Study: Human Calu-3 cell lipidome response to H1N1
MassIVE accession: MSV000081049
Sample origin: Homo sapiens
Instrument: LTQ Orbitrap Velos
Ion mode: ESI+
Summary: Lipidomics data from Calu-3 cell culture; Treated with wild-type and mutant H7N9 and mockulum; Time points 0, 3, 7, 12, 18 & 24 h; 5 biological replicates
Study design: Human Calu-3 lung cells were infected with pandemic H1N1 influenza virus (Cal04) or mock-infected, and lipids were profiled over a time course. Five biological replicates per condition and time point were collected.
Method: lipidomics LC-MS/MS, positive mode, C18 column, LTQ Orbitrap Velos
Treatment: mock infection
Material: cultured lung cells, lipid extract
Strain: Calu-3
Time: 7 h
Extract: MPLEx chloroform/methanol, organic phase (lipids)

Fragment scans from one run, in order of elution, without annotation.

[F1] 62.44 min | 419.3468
107.0478:1.00 / 149.0214:0.21 / 322.3425:0.12 / 237.0445:0.03 / 349.0820:0.03 / 96.0556:0.03 / 240.8333:0.02 / 152.8549:0.02 / 275.2887:0.02 / 330.2575:0.02 / 94.9975:0.02

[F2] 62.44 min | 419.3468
167.0545:1.00 / 107.0849:0.78 / 148.9580:0.64 / 327.1591:0.12 / 179.1071:0.06 / 389.3032:0.05 / 109.1239:0.05 / 167.8294:0.05 / 116.0305:0.04 / 165.1151:0.03

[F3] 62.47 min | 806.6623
264.2650:1.00 / 184.0708:0.70 / 387.2849:0.67 / 278.2806:0.62 / 420.3177:0.16 / 322.3422:0.12 / 266.2798:0.11 / 282.2754:0.11 / 252.2660:0.10 / 763.5447:0.08 / 146.9798:0.07 / 628.6286:0.07 / 492.3731:0.07 / 95.0846:0.06 / 296.2905:0.06 / 119.0843:0.06 / 121.0996:0.05 / 91.0529:0.05 / 361.2707:0.05 / 164.0068:0.05 / 238.1770:0.05 / 138.0892:0.05 / 415.3130:0.04 / 626.6182:0.04 / 133.0993:0.04 / 665.5727:0.04 / 131.0842:0.04 / 93.0685:0.04 / 623.4914:0.03 / 644.6176:0.03 / 107.0843:0.03 / 120.9638:0.03 / 147.1149:0.03 / 135.1145:0.03 / 124.9992:0.03 / 493.3781:0.03

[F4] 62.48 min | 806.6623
626.6530:1.00 / 644.8405:0.28 / 264.2599:0.23 / 420.3194:0.22 / 278.3216:0.18 / 763.6460:0.17 / 788.7496:0.16 / 628.8213:0.13 / 747.4929:0.12 / 387.3030:0.10 / 492.6030:0.05 / 448.3561:0.04 / 627.3617:0.03 / 665.6342:0.03 / 748.4801:0.03 / 446.3644:0.02

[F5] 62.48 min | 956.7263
264.2653:1.00 / 252.2656:0.15 / 282.2756:0.14 / 616.6314:0.07 / 632.6260:0.07 / 614.6154:0.04 / 368.3841:0.03 / 602.6153:0.03

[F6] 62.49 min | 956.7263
632.6843:1.00 / 614.6973:0.99 / 264.2769:0.53 / 616.7237:0.19 / 794.7659:0.10 / 602.7206:0.07 / 368.4183:0.04 / 615.4572:0.03

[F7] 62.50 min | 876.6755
184.0137:1.00 / 817.7539:0.25 / 590.5938:0.21 / 735.7703:0.20 / 858.9230:0.18 / 693.6215:0.17 / 841.0215:0.09 / 717.6556:0.08 / 818.7439:0.08 / 591.6937:0.08 / 669.6537:0.08 / 565.5905:0.07 / 640.4141:0.07 / 815.6260:0.07 / 594.7938:0.07 / 520.4664:0.06 / 592.6236:0.06 / 570.2960:0.05 / 564.6140:0.05 / 692.5438:0.04 / 711.7313:0.04 / 648.4888:0.04 / 847.7245:0.03 / 845.7257:0.03 / 830.5303:0.03 / 634.6216:0.03

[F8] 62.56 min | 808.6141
417.3307:1.00 / 184.0706:0.95 / 146.9798:0.30 / 392.2876:0.23 / 363.2842:0.14 / 419.3469:0.11 / 294.3123:0.11 / 749.5377:0.10 / 95.0843:0.10 / 625.5034:0.09 / 391.3153:0.08 / 264.2640:0.06 / 121.0999:0.06 / 109.0999:0.05 / 135.1152:0.05 / 93.0687:0.04 / 107.0839:0.04 / 119.0840:0.04 / 388.2878:0.03 / 265.2691:0.03 / 105.0685:0.03 / 91.0531:0.03 / 145.0990:0.02 / 131.0841:0.02 / 603.5830:0.02 / 123.1156:0.02 / 337.2693:0.02 / 124.9975:0.02 / 603.5052:0.02 / 279.2849:0.02 / 446.3311:0.02 / 293.2801:0.02

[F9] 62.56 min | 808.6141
749.6121:1.00 / 392.3415:0.94 / 417.3899:0.44 / 628.7461:0.42 / 790.6516:0.38 / 627.7117:0.22 / 646.7451:0.22 / 390.4400:0.14 / 625.6086:0.12 / 279.2041:0.11 / 418.3362:0.11 / 446.4482:0.11 / 278.2966:0.10 / 265.3089:0.09 / 630.7556:0.08 / 184.0807:0.07 / 765.8048:0.07 / 667.7739:0.06 / 626.7062:0.06 / 447.5208:0.05 / 645.7062:0.04 / 391.2733:0.04 / 250.2419:0.04 / 676.6792:0.04 / 629.7076:0.04 / 492.7830:0.04 / 363.2605:0.04 / 748.4485:0.03 / 266.8521:0.03 / 312.3492:0.03 / 602.6786:0.03 / 624.4584:0.03 / 518.5724:0.02 / 744.7438:0.02 / 419.3657:0.02 / 422.3417:0.02

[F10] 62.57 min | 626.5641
608.4214:1.00 / 278.3329:0.39 / 264.1708:0.35 / 338.3374:0.25 / 203.2493:0.23 / 308.3380:0.21 / 439.2953:0.20 / 507.5157:0.19 / 341.4123:0.14 / 283.1812:0.14 / 418.2884:0.14 / 477.3714:0.13 / 501.1987:0.10 / 581.8124:0.09 / 250.1560:0.09 / 279.2820:0.08 / 545.3303:0.08 / 197.1042:0.07 / 460.2246:0.07 / 609.5787:0.05 / 332.1294:0.04 / 351.2860:0.03

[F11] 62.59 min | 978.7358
960.8376:1.00 / 796.7832:0.82 / 807.9827:0.27 / 918.2002:0.25 / 725.8878:0.25 / 936.1041:0.24 / 845.4929:0.17 / 948.6614:0.16 / 697.5237:0.15 / 961.7527:0.14 / 855.7946:0.14 / 637.0855:0.13 / 653.7897:0.13 / 817.7277:0.13 / 650.4880:0.12 / 402.1765:0.12 / 241.1725:0.11 / 488.4296:0.10 / 943.9803:0.10 / 290.0258:0.10 / 629.3242:0.09 / 941.7906:0.09 / 634.7692:0.09 / 546.4706:0.09 / 645.4265:0.09 / 618.5433:0.09 / 490.1786:0.09 / 793.7601:0.08 / 492.7554:0.08 / 761.4358:0.08 / 797.8547:0.08 / 900.8566:0.08 / 932.5353:0.07 / 417.2398:0.07 / 562.3370:0.07 / 919.5549:0.07

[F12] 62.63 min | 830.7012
787.6315:1.00 / 184.0869:0.51 / 668.6075:0.22 / 645.6225:0.14 / 689.7061:0.14 / 414.4188:0.12 / 812.8016:0.09 / 771.5811:0.08 / 788.7294:0.06 / 492.4174:0.06 / 186.0182:0.06 / 537.4102:0.06 / 439.3336:0.06 / 500.4199:0.05 / 772.3322:0.04 / 707.7780:0.04 / 504.3741:0.04 / 678.5166:0.04 / 813.7959:0.03 / 681.8734:0.03 / 732.4431:0.03 / 348.3250:0.03 / 474.4831:0.02 / 688.4215:0.02 / 565.1740:0.02 / 794.7250:0.02 / 750.5598:0.02
